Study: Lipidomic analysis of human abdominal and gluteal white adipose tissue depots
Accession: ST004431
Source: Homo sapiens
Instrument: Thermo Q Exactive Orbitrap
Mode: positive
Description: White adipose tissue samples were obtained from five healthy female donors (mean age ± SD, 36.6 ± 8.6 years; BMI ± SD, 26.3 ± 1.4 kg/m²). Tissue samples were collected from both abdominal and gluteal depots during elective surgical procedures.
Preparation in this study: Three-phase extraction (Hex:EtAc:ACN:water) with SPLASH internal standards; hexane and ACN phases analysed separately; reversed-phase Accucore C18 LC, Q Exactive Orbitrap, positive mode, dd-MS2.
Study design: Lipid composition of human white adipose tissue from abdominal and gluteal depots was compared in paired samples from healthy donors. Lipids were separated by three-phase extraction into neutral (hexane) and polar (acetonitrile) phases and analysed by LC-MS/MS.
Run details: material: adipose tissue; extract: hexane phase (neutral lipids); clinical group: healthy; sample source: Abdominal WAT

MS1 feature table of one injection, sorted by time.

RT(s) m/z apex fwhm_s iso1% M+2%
337 780.6707 7.2e4 30 - -
337 919.8158 6.6e4 46 - -
337 370.2957 5.8e4 16 - -
340 860.6678 4.9e5 59 60 -
340 436.3999 2.3e5 46 - -
340 504.3893 1.0e5 150 - -
340 492.8851 9.8e4 585 - -
343 505.3906 1.5e6 64 - -
343 259.1907 1.5e6 11 - -
343 402.3581 1.3e6 11 25 -
343 783.5753 9.5e5 11 52 -
343 301.2376 5.0e5 13 - -
343 430.3898 2.9e5 11 - -
343 993.7499 2.2e5 56 - -
343 462.3679 9.2e4 46 - -
345 288.9224 5.8e5 797 - -
345 451.3197 1.4e5 13 - -
345 405.3005 1.2e5 43 - -
345 514.4099 9.3e4 299 - -
345 497.4248 6.9e4 27 - -
348 816.6414 5.7e5 56 47 -
348 478.1788 2.5e5 59 41 -
348 729.5920 1.9e5 56 - -
348 906.7015 7.6e4 32 - -
348 862.7862 7.0e4 16 - -
351 772.6153 5.0e5 56 53 -
351 829.6173 3.1e5 21 50 -
351 824.6620 2.9e5 24 47 -
351 484.3807 2.5e5 51 - -
351 392.3738 2.2e5 16 - -
351 298.3107 1.6e5 27 - -
351 386.3997 1.3e5 37 - -
351 427.2828 1.1e5 27 - -
351 375.3471 1.1e5 40 - -
351 520.3333 7.4e4 19 - -
353 852.6926 8.3e4 11 - -
353 825.7742 7.1e4 37 - -
356 372.3278 1.1e6 8 28 -
356 294.2068 6.0e4 21 - -
356 422.8822 5.5e4 24 - -
